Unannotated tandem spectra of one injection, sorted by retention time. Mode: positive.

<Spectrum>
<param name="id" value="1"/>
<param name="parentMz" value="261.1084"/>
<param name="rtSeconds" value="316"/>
<mz>108.0375 114.0599 243.1135 243.1943 259.1689 261.1091</mz>
<I>0.17 0.19 0.17 0.18 0.09 1.00</I>
</Spectrum>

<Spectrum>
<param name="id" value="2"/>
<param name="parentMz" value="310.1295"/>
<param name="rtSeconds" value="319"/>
<mz>101.0586 105.0307 119.0695 138.1327 159.1127 167.1497 172.1218 182.9682 193.1483 245.1896 273.1847 286.0513 291.1900 293.1884 293.2012 294.0486 295.2142 305.1614 310.1335</mz>
<I>0.71 0.82 0.61 0.53 0.63 0.74 0.84 0.53 0.47 0.71 0.53 0.74 0.61 0.76 0.71 0.47 0.82 0.24 1.00</I>
</Spectrum>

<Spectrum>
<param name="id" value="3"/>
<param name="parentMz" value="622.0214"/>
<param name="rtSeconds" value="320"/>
<mz>109.0669 164.1152 209.1253 219.0522 245.9729 269.1544 274.9222 332.9543 339.2998 362.2386 365.2329 403.2216 439.1090 457.2324 465.2130 476.0003 477.2975 602.2684 619.3693 619.8225 620.3184 622.0306</mz>
<I>0.25 0.30 0.27 0.26 0.27 0.23 0.22 0.29 0.29 0.23 0.23 0.22 0.24 0.24 0.22 0.23 0.23 0.23 0.30 0.22 0.23 1.00</I>
</Spectrum>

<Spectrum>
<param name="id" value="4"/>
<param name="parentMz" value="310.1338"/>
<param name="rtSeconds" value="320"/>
<mz>93.0691 127.1108 163.0938 183.1056 207.1372 211.1374 211.1721 227.1576 231.1762 265.9719 270.8430 291.1973 294.2092 294.9235 301.1877 310.1344</mz>
<I>0.41 0.36 0.38 0.38 0.36 0.36 0.48 0.43 0.18 0.43 0.10 0.20 0.49 0.43 0.48 1.00</I>
</Spectrum>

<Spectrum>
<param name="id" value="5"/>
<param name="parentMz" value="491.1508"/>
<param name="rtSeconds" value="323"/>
<mz>105.0333 149.0593 150.0619 160.9903 178.9993 197.0120 215.0248 249.0430 263.0831 267.0532 285.0614 334.0244 334.0966 335.0984 336.0964 371.0786 389.0924 475.1046 476.1048</mz>
<I>0.19 0.15 0.04 0.09 0.03 0.06 0.02 0.04 0.02 0.05 0.03 0.02 1.00 0.13 0.02 0.11 0.04 0.16 0.06</I>
</Spectrum>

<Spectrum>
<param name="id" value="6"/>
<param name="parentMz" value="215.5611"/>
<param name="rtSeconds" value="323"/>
<mz>105.0342 160.9874 161.0228 167.0007 179.0061 196.1019 197.0134 204.0507</mz>
<I>1.00 0.19 0.28 0.13 0.30 0.12 0.20 0.30</I>
</Spectrum>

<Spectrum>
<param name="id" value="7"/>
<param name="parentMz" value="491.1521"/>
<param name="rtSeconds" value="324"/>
<mz>105.0338 149.0596 160.9912 179.0024 215.0204 223.0292 255.1044 267.0539 268.0570 285.0627 327.0542 334.0965 335.0979 336.0988 371.0784 372.0785 389.0858 390.0853 475.1054 476.1109</mz>
<I>0.16 0.19 0.07 0.08 0.04 0.02 0.02 0.04 0.02 0.09 0.04 1.00 0.11 0.04 0.11 0.04 0.04 0.03 0.25 0.07</I>
</Spectrum>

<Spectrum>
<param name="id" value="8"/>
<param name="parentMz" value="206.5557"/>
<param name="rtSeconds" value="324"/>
<mz>105.0319 106.0331 160.9906 161.0055 166.0624 179.0018 179.9957 195.0494 196.9866 197.0127 197.0705</mz>
<I>1.00 0.10 0.23 0.11 0.16 0.09 0.12 0.15 0.11 0.15 0.15</I>
</Spectrum>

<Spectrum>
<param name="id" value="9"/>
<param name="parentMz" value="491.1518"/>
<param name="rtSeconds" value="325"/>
<mz>96.0862 105.0328 149.0579 150.0638 154.0711 160.9894 167.1081 178.9997 197.0114 215.0219 249.0412 267.0387 273.0743 285.0609 334.0268 334.0948 335.0919 345.0683 353.0803 371.0775 372.0829 475.1035</mz>
<I>0.04 0.08 0.15 0.04 0.04 0.09 0.05 0.11 0.06 0.06 0.04 0.07 0.06 0.08 0.05 1.00 0.12 0.04 0.05 0.08 0.07 0.13</I>
</Spectrum>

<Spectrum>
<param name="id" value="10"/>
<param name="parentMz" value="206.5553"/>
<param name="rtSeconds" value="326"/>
<mz>90.9847 105.0340 106.0358 160.9829 175.0100 176.9967 178.9960 195.0567 197.0144 199.0121</mz>
<I>0.25 1.00 0.24 0.10 0.22 0.24 0.20 0.30 0.33 0.13</I>
</Spectrum>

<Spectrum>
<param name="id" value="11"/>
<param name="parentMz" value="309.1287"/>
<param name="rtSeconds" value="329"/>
<mz>99.0825 116.0618 151.0707 151.1564 232.0887 245.1805 247.2116 249.1096 275.1933 281.1286 287.1406 291.1942 293.2027 301.0912 309.1305</mz>
<I>0.10 0.07 0.06 0.09 0.09 0.05 0.08 0.07 0.05 0.08 0.14 0.07 0.08 0.06 1.00</I>
</Spectrum>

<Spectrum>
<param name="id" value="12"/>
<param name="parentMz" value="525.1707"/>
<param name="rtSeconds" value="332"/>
<mz>106.0496 139.1128 171.1331 211.1317 265.1120 279.1983 288.1773 300.0656 308.1970 321.1671 337.1062 338.2333 361.2822 404.1317 406.1983 425.2036 437.3373 470.6799 508.5202 523.2955 523.3492 525.1710</mz>
<I>0.10 0.09 0.10 0.08 0.08 0.08 0.08 0.08 0.10 0.10 0.08 0.09 0.08 0.09 0.09 0.10 0.08 0.12 0.08 0.09 0.10 1.00</I>
</Spectrum>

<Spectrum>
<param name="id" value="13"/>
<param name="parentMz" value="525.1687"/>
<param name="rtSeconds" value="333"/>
<mz>98.0661 121.0990 125.0981 137.0884 141.0904 155.1089 179.1071 218.0894 221.1154 227.0645 230.1478 231.2276 233.0724 265.1378 333.0887 345.2351 361.2698 383.2446 483.3188 505.2738 514.2709 525.1751</mz>
<I>0.07 0.10 0.09 0.08 0.09 0.08 0.07 0.08 0.08 0.07 0.08 0.08 0.07 0.08 0.08 0.09 0.08 0.09 0.08 0.07 0.08 1.00</I>
</Spectrum>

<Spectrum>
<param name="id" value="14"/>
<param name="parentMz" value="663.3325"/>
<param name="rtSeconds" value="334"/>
<mz>111.0663 149.1333 165.1373 171.0992 209.1886 212.0876 249.1161 255.1330 329.2038 345.2351 419.2780 427.3044 438.9211 501.2619 525.2261 561.7872 601.3107 625.4126 661.3616 661.3966 661.4122 663.3388</mz>
<I>0.14 0.14 0.17 0.16 0.13 0.13 0.15 0.22 0.14 0.17 0.16 0.14 0.15 0.16 0.16 0.14 0.16 0.14 0.25 0.17 0.20 1.00</I>
</Spectrum>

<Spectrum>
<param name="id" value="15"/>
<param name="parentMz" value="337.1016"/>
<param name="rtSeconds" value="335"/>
<mz>175.0763 179.1364 195.0934 224.1362 227.0586 247.0360 255.0758 265.2384 279.1883 282.2647 293.0898 300.2622 301.2534 311.0620 321.1456 321.2134 329.1931 331.2123 335.0981 335.2267 337.1039</mz>
<I>0.09 0.05 0.09 0.09 0.08 0.02 0.11 0.07 0.06 0.07 0.09 0.12 0.05 0.06 0.07 0.06 0.11 0.09 0.06 0.07 1.00</I>
</Spectrum>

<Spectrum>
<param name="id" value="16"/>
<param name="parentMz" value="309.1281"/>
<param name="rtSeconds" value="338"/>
<mz>85.0648 110.0194 151.0705 159.1202 171.1173 177.1641 181.0847 193.1206 207.1027 209.1137 217.1199 245.0959 247.2042 273.1879 275.2360 285.1190 289.1753 289.2125 293.2108 293.2806 307.1475 309.1303</mz>
<I>0.07 0.08 0.07 0.06 0.09 0.06 0.07 0.13 0.10 0.06 0.07 0.10 0.07 0.06 0.06 0.08 0.06 0.06 0.31 0.06 0.06 1.00</I>
</Spectrum>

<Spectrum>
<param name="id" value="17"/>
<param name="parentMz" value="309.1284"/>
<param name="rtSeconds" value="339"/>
<mz>93.9761 145.1307 147.1143 168.1088 181.1195 183.0947 191.0120 195.1405 195.1823 197.1235 210.1517 211.1344 223.0699 232.2006 237.2193 247.0358 251.1595 275.2357 293.2105 301.9275 307.1776 309.1306</mz>
<I>0.06 0.07 0.11 0.07 0.11 0.09 0.09 0.09 0.10 0.08 0.07 0.09 0.08 0.08 0.06 0.08 0.06 0.08 0.15 0.10 0.09 1.00</I>
</Spectrum>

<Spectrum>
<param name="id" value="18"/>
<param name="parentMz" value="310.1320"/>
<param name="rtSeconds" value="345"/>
<mz>99.0408 145.1044 174.1053 184.1013 193.1227 194.1253 195.1379 229.9817 270.0569 273.1881 275.1005 290.8949 291.1972 291.2755 293.2142 294.2274 300.1448 303.0465 310.1313</mz>
<I>0.16 0.23 0.23 0.23 0.69 0.34 0.25 0.22 0.28 0.23 0.25 0.35 0.58 0.18 0.22 0.26 0.30 0.25 1.00</I>
</Spectrum>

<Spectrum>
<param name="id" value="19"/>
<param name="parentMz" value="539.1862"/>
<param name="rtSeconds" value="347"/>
<mz>95.0450 135.1161 150.0688 155.1092 159.0024 163.0820 189.1097 207.1374 229.1612 241.1806 293.2061 305.1653 337.1979 379.2129 407.2148 418.2515 426.9798 427.3337 461.2317 483.2975 537.3023 539.1923</mz>
<I>0.07 0.07 0.07 0.07 0.08 0.11 0.08 0.07 0.07 0.08 0.10 0.08 0.08 0.10 0.08 0.08 0.07 0.09 0.07 0.08 0.19 1.00</I>
</Spectrum>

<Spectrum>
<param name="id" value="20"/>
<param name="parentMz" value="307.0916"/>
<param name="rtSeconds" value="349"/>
<mz>90.9753 95.0487 123.1213 135.1112 163.0758 165.0885 179.1016 195.0626 209.1309 248.0635 263.0825 267.0803 289.1751 291.1942 307.0898</mz>
<I>0.32 0.41 0.29 0.37 0.28 0.32 0.34 0.43 0.47 0.40 0.31 0.18 0.25 0.60 1.00</I>
</Spectrum>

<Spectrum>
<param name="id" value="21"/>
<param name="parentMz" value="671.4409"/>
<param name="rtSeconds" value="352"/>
<mz>110.0341 187.1538 219.1465 227.1456 240.1454 245.1241 315.2274 325.2197 346.2239 347.1175 368.2482 379.1892 432.3001 448.1860 451.3156 486.3237 504.2762 600.4175 629.3884 668.3690 669.4216 671.4506</mz>
<I>0.14 0.13 0.14 0.12 0.12 0.14 0.20 0.13 0.13 0.16 0.12 0.14 0.14 0.17 0.19 0.22 0.19 0.16 0.13 0.13 0.23 1.00</I>
</Spectrum>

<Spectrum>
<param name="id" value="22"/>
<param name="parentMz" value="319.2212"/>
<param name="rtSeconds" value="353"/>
<mz>98.9199 109.0981 123.0794 151.1121 161.1287 202.0979 204.1443 206.0609 237.1151 280.1607 287.0862 301.1738 301.2136 302.2288 303.2509 319.2218</mz>
<I>0.12 0.10 0.12 0.10 0.09 0.13 0.09 0.03 0.10 0.06 0.08 0.08 0.17 0.08 0.13 1.00</I>
</Spectrum>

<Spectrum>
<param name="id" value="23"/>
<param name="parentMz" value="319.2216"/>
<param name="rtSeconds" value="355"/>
<mz>107.0774 178.9979 201.0321 237.2625 263.0117 301.2129 302.9737 316.8667 319.2247</mz>
<I>0.20 0.11 0.20 0.15 0.12 0.30 0.11 0.09 1.00</I>
</Spectrum>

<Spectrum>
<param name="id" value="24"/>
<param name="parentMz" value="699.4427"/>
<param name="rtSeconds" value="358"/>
<mz>107.0756 129.0922 201.0889 209.1372 241.1437 245.1870 247.1617 267.1234 275.1605 297.2749 341.1592 365.1790 366.1996 397.2502 403.2503 494.3670 494.7878 511.3371 681.4360 683.4103 697.4171 699.4475</mz>
<I>0.15 0.15 0.13 0.19 0.17 0.16 0.15 0.14 0.14 0.16 0.16 0.15 0.22 0.14 0.14 0.16 0.14 0.18 0.15 0.15 0.17 1.00</I>
</Spectrum>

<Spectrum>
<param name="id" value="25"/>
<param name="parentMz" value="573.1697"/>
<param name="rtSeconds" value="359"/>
<mz>115.9612 173.1297 193.1184 225.1158 227.0802 245.1342 282.0982 284.1657 313.2755 353.1926 367.2181 382.1004 383.2652 410.2085 442.3001 458.0474 537.2950 538.3942 542.8115 558.9744 571.3658 573.1736</mz>
<I>0.07 0.08 0.08 0.09 0.07 0.07 0.09 0.07 0.08 0.07 0.07 0.07 0.07 0.08 0.07 0.11 0.10 0.07 0.07 0.07 0.08 1.00</I>
</Spectrum>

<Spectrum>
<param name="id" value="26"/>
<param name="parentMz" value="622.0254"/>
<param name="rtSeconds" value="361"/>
<mz>95.0450 175.1028 185.9463 219.1349 227.9221 237.1369 240.1796 254.9297 257.1667 265.9397 287.9173 291.2044 291.9253 304.1433 333.1654 387.1732 437.2127 477.3182 523.4119 539.0681 619.3932 622.0280</mz>
<I>0.23 0.27 0.25 0.24 0.23 0.29 0.26 0.25 0.28 0.31 0.30 0.24 0.24 0.24 0.30 0.31 0.26 0.30 0.33 0.35 0.29 1.00</I>
</Spectrum>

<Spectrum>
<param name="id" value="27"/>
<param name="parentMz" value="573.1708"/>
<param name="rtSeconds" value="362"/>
<mz>95.0097 123.1144 137.1347 139.0748 187.1342 229.1393 233.0840 299.2580 304.1457 313.2426 313.2707 342.1147 344.0919 361.2302 365.1374 366.1370 382.0945 415.2497 519.3810 534.3557 571.3230 573.1717</mz>
<I>0.14 0.11 0.10 0.12 0.12 0.09 0.09 0.13 0.09 0.10 0.10 0.10 0.09 0.09 0.20 0.17 0.08 0.09 0.11 0.08 0.12 1.00</I>
</Spectrum>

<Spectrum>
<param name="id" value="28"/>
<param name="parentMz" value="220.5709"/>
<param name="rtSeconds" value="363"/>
<mz>105.0333 112.9947 113.0582 119.0432 147.9752 160.9913 163.0730 179.0081 197.0079 205.0098 209.0586 215.0189 218.0712</mz>
<I>1.00 0.33 0.17 0.21 0.11 0.26 0.27 0.24 0.24 0.18 0.29 0.56 0.29</I>
</Spectrum>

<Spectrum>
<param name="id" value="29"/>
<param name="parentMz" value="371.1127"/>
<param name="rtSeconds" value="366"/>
<mz>105.0338 105.0616 106.0149 125.0271 125.1371 157.1024 163.0737 164.0814 177.1222 181.1602 197.1017 200.9704 245.0779 293.0326 295.0645 336.2993 341.0233 341.1446 353.2688 355.2652 362.1978 367.2103</mz>
<I>1.00 0.23 0.31 0.25 0.31 0.19 0.68 0.29 0.25 0.28 0.28 0.18 0.20 0.23 0.16 0.21 0.17 0.22 0.30 0.29 0.26 0.18</I>
</Spectrum>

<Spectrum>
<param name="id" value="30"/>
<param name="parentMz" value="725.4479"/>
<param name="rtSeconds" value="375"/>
<mz>177.1268 181.0764 184.0708 235.1380 243.1230 247.2009 335.2470 343.1804 357.1995 363.1749 373.2055 375.2782 386.2167 419.2207 556.3197 609.0504 609.3552 669.3655 680.4125 722.4474 722.9747 723.4476</mz>
<I>0.65 0.57 0.92 0.59 0.67 0.67 0.63 0.53 0.59 1.00 0.55 0.69 0.67 0.86 0.74 0.61 0.59 0.67 0.55 0.67 0.73 0.86</I>
</Spectrum>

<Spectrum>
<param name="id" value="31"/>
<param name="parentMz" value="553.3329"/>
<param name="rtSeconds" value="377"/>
<mz>89.0578 139.0565 167.1061 179.1073 193.1651 201.1537 226.1055 228.1644 239.1067 287.1473 347.0658 370.0239 373.2025 387.2358 439.2513 508.3095 530.9931 532.1823 535.3586 551.3282 551.8278 553.3360</mz>
<I>0.23 0.19 0.21 0.15 0.19 0.16 0.19 0.18 0.19 0.17 0.21 0.16 0.16 0.21 0.19 0.18 0.19 0.19 0.16 0.33 0.18 1.00</I>
</Spectrum>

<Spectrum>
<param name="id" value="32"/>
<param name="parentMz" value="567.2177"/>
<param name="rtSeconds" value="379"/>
<mz>81.0649 143.1059 174.1422 177.1151 187.1484 207.0112 209.1110 210.1115 262.0986 265.1769 347.1066 348.0793 355.1519 425.1872 430.2366 464.3631 512.3582 521.3133 533.3818 553.3468 565.3557 567.2211</mz>
<I>0.20 0.21 0.20 0.24 0.22 0.18 0.17 0.17 0.18 0.17 0.19 0.17 0.21 0.21 0.27 0.17 0.18 0.24 0.18 0.21 0.19 1.00</I>
</Spectrum>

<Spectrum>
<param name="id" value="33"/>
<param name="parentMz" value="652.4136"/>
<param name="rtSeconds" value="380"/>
<mz>95.0875 97.1041 104.1081 181.0900 184.0745 185.0768 197.1151 201.1590 217.1521 228.1310 261.1609 372.1909 375.3248 381.2470 411.0609 451.2406 495.3182 520.2811 581.2535 584.8215 607.3811 649.3860</mz>
<I>0.24 0.23 0.32 0.22 1.00 0.23 0.21 0.24 0.23 0.28 0.24 0.27 0.26 0.24 0.24 0.22 0.23 0.23 0.23 0.26 0.22 0.32</I>
</Spectrum>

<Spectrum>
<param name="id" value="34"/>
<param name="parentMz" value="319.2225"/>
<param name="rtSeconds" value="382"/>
<mz>119.0955 211.1720 223.1324 223.1711 232.0822 241.2173 261.0901 301.1650 305.1473 317.2103 319.2215</mz>
<I>0.18 0.12 0.15 0.11 0.22 0.11 0.13 0.13 0.16 0.13 1.00</I>
</Spectrum>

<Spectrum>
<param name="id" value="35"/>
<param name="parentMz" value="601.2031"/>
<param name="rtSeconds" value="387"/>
<mz>125.0958 157.1018 181.1221 193.0901 201.1674 217.0318 225.1628 233.0769 234.0812 261.1093 265.1441 328.8243 329.2253 427.2629 441.3357 453.2845 459.0094 459.2569 487.8120 529.1855 581.3494 601.2036</mz>
<I>0.13 0.15 0.17 0.18 0.14 0.14 0.14 0.15 0.13 0.14 0.15 0.13 0.14 0.13 0.19 0.15 0.16 0.14 0.19 0.15 0.15 1.00</I>
</Spectrum>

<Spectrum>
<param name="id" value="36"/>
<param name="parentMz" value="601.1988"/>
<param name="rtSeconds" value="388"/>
<mz>138.9274 165.0888 183.0991 187.1593 233.0746 233.1213 267.1360 288.1504 293.2162 319.1575 362.2427 381.0980 391.2551 410.3431 445.2316 479.1646 538.1251 585.3684 598.4578 599.3839 599.4521 601.2064</mz>
<I>0.15 0.16 0.15 0.11 0.17 0.11 0.11 0.13 0.12 0.11 0.11 0.11 0.12 0.12 0.14 0.19 0.14 0.14 0.11 0.17 0.13 1.00</I>
</Spectrum>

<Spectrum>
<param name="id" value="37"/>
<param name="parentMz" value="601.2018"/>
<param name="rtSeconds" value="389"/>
<mz>87.0434 99.1261 125.0581 201.0717 217.1201 234.0727 237.1798 248.8863 261.1111 293.2025 317.1646 333.2016 344.1151 367.2249 381.0941 382.0995 479.1680 566.3945 567.3855 591.7826 598.4236 601.2046</mz>
<I>0.15 0.11 0.13 0.11 0.14 0.12 0.20 0.11 0.13 0.10 0.10 0.12 0.11 0.12 0.22 0.13 0.14 0.10 0.11 0.12 0.13 1.00</I>
</Spectrum>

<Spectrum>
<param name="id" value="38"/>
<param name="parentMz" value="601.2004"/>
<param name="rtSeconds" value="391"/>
<mz>147.1144 151.0754 173.1134 177.1085 183.0975 199.0941 234.0768 241.1741 261.2415 281.1416 288.9181 299.1382 305.2379 329.1316 357.2226 381.0947 400.0924 417.2660 479.1618 583.3843 598.4866 601.2079</mz>
<I>0.23 0.22 0.28 0.20 0.21 0.24 0.28 0.24 0.29 0.21 0.20 0.25 0.38 0.22 0.22 0.35 0.28 0.22 0.35 0.20 0.21 1.00</I>
</Spectrum>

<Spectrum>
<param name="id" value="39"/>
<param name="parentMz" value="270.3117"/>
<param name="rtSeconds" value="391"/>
<mz>211.2126 213.1301 247.9728 250.8726 254.9612 270.3156</mz>
<I>0.23 0.09 0.18 0.16 0.15 1.00</I>
</Spectrum>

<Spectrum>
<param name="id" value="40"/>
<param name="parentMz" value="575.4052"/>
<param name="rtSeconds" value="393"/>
<mz>199.1054 203.1781 221.1410 287.1707 299.1761 319.2213 331.2812 337.1045 350.1964 358.2321 363.2931 369.2616 373.7025 387.2433 401.2126 427.1974 447.2548 507.2724 511.4028 519.3279 573.3316 575.4115</mz>
<I>0.18 0.20 0.14 0.16 0.19 0.14 0.16 0.16 0.13 0.16 0.33 0.21 0.22 0.19 0.17 0.17 0.16 0.13 0.22 0.13 0.16 1.00</I>
</Spectrum>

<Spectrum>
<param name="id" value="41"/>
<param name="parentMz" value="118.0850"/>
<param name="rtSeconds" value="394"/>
<mz>118.0861 118.1260</mz>
<I>1.00 0.16</I>
</Spectrum>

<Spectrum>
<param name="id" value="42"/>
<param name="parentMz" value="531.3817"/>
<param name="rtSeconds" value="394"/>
<mz>89.0614 97.0648 101.0585 155.0989 221.1378 235.1901 257.1663 283.1853 355.2115 371.2386 385.2547 394.9225 399.2600 428.3256 485.3257 511.3663 511.4023 511.7356 528.4254 529.3034 529.4789 531.3837</mz>
<I>0.20 0.30 0.13 0.12 0.13 0.14 0.12 0.12 0.12 0.19 0.11 0.12 0.12 0.14 0.13 0.13 0.15 0.14 0.12 0.12 0.17 1.00</I>
</Spectrum>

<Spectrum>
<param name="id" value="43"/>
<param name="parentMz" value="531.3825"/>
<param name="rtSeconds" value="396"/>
<mz>129.0691 137.0881 151.1192 162.0295 177.1160 183.1888 190.9429 243.1135 245.1329 246.1567 297.2393 304.1666 320.1748 333.2079 349.2646 363.1974 467.7410 473.3092 497.8203 507.5090 525.3009 531.3872</mz>
<I>0.12 0.12 0.16 0.11 0.14 0.12 0.14 0.11 0.11 0.14 0.16 0.10 0.14 0.15 0.16 0.11 0.23 0.12 0.14 0.15 0.13 1.00</I>
</Spectrum>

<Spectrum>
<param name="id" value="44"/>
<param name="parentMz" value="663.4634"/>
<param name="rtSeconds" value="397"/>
<mz>125.0978 139.0725 173.1261 181.0870 193.0870 207.1281 271.2094 275.1923 277.1979 311.2298 333.9316 385.2580 431.2644 439.2915 487.2484 502.1841 513.0871 563.3304 625.3314 646.9894 661.3478 663.4633</mz>
<I>0.11 0.14 0.10 0.08 0.13 0.09 0.10 0.08 0.08 0.11 0.10 0.11 0.10 0.08 0.11 0.09 0.11 0.12 0.10 0.10 0.11 1.00</I>
</Spectrum>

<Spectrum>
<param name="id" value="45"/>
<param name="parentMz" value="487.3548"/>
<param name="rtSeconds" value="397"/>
<mz>89.0606 123.1144 133.0862 135.1156 137.1207 155.8883 175.1338 277.2145 287.2003 314.2762 362.0937 375.3202 382.1956 393.2891 453.7842 454.7350 456.2523 463.2895 467.2844 467.3275 485.2785 487.3581</mz>
<I>0.09 0.12 0.11 0.08 0.08 0.07 0.09 0.07 0.06 0.06 0.07 0.08 0.07 0.11 0.10 0.08 0.09 0.08 0.10 0.07 0.11 1.00</I>
</Spectrum>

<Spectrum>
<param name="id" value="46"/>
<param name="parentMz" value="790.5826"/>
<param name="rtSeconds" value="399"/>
<mz>103.0622 113.1346 127.1465 133.0887 137.1046 165.1575 177.1093 183.2105 231.0275 253.0344 294.2087 361.2382 373.1786 421.2125 467.2807 483.3401 565.3701 602.0525 648.3992 773.4527 787.3832 790.5857</mz>
<I>0.23 0.22 0.17 0.30 0.26 0.19 0.27 0.23 0.22 0.19 0.21 0.24 0.18 0.22 0.24 0.18 0.24 0.20 0.19 0.22 0.20 1.00</I>
</Spectrum>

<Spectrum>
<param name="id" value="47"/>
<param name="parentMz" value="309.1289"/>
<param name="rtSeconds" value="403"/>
<mz>112.1221 176.0072 201.8625 202.8739 293.2561 296.9165 309.1282</mz>
<I>0.14 0.18 0.13 0.09 0.10 0.18 1.00</I>
</Spectrum>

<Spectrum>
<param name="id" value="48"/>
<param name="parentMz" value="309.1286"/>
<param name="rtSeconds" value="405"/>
<mz>95.0720 125.0958 159.9654 171.0184 175.1079 182.9736 193.1179 226.1142 247.2363 309.1306</mz>
<I>0.11 0.11 0.12 0.11 0.12 0.12 0.18 0.11 0.11 1.00</I>
</Spectrum>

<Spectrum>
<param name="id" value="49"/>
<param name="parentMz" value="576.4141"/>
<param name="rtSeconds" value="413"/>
<mz>161.1336 163.0529 171.0209 179.1416 226.9623 227.1227 235.1015 243.1077 290.2870 295.1046 339.2482 365.1323 378.1387 394.1038 399.2481 411.9536 413.3979 487.2756 489.0797 573.4606 574.3697 576.4156</mz>
<I>0.20 0.22 0.18 0.22 0.16 0.28 0.16 0.20 0.19 0.16 0.22 0.30 0.20 0.17 0.23 0.21 0.22 0.16 0.17 0.17 0.19 1.00</I>
</Spectrum>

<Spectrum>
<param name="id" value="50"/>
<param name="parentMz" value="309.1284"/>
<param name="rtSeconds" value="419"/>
<mz>111.0412 125.1360 167.0314 174.0055 237.1061 258.8491 267.8981 272.8722 276.2844 277.7328 281.0749 307.1512 309.1313</mz>
<I>0.17 0.17 0.14 0.04 0.08 0.14 0.13 0.13 0.15 0.17 0.21 0.14 1.00</I>
</Spectrum>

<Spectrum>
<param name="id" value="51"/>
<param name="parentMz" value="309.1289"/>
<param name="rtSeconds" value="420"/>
<mz>165.1654 213.1213 237.8763 259.8785 269.9718 275.2722 306.1920 307.1650 307.2243 307.2627 309.1285</mz>
<I>0.08 0.08 0.04 0.08 0.09 0.05 0.05 0.06 0.06 0.08 1.00</I>
</Spectrum>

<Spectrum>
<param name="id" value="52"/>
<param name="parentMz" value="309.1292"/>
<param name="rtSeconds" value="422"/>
<mz>95.0876 115.0748 153.1262 173.8610 187.1510 258.8587 263.2539 264.9239 275.1897 275.2161 275.2756 291.2686 295.1356 306.9696 307.1546 307.2523 307.2802 309.1314</mz>
<I>0.09 0.10 0.15 0.13 0.13 0.11 0.12 0.10 0.07 0.15 0.06 0.14 0.10 0.04 0.16 0.14 0.14 1.00</I>
</Spectrum>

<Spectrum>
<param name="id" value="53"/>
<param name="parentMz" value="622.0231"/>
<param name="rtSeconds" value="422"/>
<mz>213.0109 229.1549 243.1762 252.9239 261.1418 285.9436 305.1301 331.9666 397.1025 409.2704 417.2131 437.3372 455.9813 459.1762 476.0133 517.9990 540.9927 541.3448 542.0123 619.3862 619.4335 622.0321</mz>
<I>0.22 0.25 0.21 0.20 0.20 0.25 0.22 0.19 0.24 0.23 0.19 0.24 0.19 0.22 0.23 0.25 0.18 0.19 0.18 0.22 0.34 1.00</I>
</Spectrum>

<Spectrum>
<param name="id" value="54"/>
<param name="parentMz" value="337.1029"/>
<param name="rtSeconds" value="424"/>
<mz>171.0262 183.0462 201.9450 233.9031 280.9311 294.9405 295.0739 319.0788 335.2947 337.1037</mz>
<I>0.15 0.28 0.05 0.15 0.20 0.29 0.19 0.23 0.19 1.00</I>
</Spectrum>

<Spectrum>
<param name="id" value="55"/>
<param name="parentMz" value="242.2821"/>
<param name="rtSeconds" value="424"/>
<mz>111.0810 207.1313 225.1151 242.2808</mz>
<I>0.17 0.26 0.24 1.00</I>
</Spectrum>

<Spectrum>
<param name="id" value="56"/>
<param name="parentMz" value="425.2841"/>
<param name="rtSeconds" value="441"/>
<mz>127.0951 195.0712 195.1269 227.0587 232.7717 274.8794 348.1127 365.7609 372.7486 384.2123 390.8337 402.0908 406.1543 425.2864</mz>
<I>0.14 0.07 0.13 0.11 0.02 0.10 0.10 0.15 0.08 0.10 0.08 0.10 0.11 1.00</I>
</Spectrum>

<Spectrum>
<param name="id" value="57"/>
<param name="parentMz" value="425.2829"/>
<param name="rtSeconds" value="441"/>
<mz>111.0767 126.0955 165.1677 224.1269 231.1395 242.8467 252.2114 287.2681 297.2361 299.2514 302.3392 361.8137 366.9952 371.7603 413.1506 425.2877</mz>
<I>0.09 0.08 0.10 0.10 0.04 0.05 0.05 0.02 0.09 0.06 0.04 0.06 0.04 0.03 0.06 1.00</I>
</Spectrum>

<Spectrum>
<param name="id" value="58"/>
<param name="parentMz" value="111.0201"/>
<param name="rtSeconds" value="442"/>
<mz>74.9400 88.0063 98.0088 99.9384 100.0101 109.0147</mz>
<I>0.79 0.82 0.88 1.00 0.88 0.88</I>
</Spectrum>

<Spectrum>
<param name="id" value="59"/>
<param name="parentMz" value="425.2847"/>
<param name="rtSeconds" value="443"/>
<mz>100.0758 102.9631 111.0409 191.1438 234.2318 256.9392 259.1466 265.2508 268.1257 281.2412 291.0370 337.2553 359.1629 367.1629 368.3009 404.9861 419.7299 423.3320 425.2852</mz>
<I>0.07 0.08 0.10 0.05 0.04 0.08 0.04 0.08 0.09 0.06 0.04 0.07 0.04 0.04 0.05 0.05 0.04 0.06 1.00</I>
</Spectrum>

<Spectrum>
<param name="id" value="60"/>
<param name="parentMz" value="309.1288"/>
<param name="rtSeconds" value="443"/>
<mz>222.8823 245.2203 285.8790 292.1081 304.8339 307.1469 309.1308</mz>
<I>0.14 0.11 0.12 0.20 0.18 0.17 1.00</I>
</Spectrum>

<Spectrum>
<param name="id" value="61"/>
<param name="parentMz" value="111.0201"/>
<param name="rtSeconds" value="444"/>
<mz>98.9557 101.0126</mz>
<I>1.00 0.97</I>
</Spectrum>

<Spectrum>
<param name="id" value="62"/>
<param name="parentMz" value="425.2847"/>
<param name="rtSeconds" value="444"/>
<mz>127.0727 133.0959 183.8719 188.0076 276.9370 298.7976 404.7389 406.9575 425.2845</mz>
<I>0.17 0.15 0.10 0.12 0.14 0.09 0.12 0.08 1.00</I>
</Spectrum>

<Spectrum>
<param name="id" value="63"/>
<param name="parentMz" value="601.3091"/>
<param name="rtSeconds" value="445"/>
<mz>111.0834 125.0961 137.0980 137.1330 173.1426 259.0330 259.1573 295.1088 315.0964 333.0967 369.1017 393.1172 393.3067 413.3505 427.2024 427.3547 467.7775 471.1042 471.1753 499.2479 501.2572 601.3110</mz>
<I>0.11 0.13 0.15 0.10 0.12 0.12 0.11 0.14 0.11 0.12 0.12 0.13 0.11 0.14 0.12 0.12 0.10 0.11 0.23 0.23 0.14 1.00</I>
</Spectrum>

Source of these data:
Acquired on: maXis
Study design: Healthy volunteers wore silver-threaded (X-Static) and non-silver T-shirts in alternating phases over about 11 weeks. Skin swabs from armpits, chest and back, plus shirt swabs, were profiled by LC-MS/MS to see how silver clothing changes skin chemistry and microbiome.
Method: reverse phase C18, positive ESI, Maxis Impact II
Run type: blank
Project: Lululemon clothes study
Tags: clothes, beauty
Accession: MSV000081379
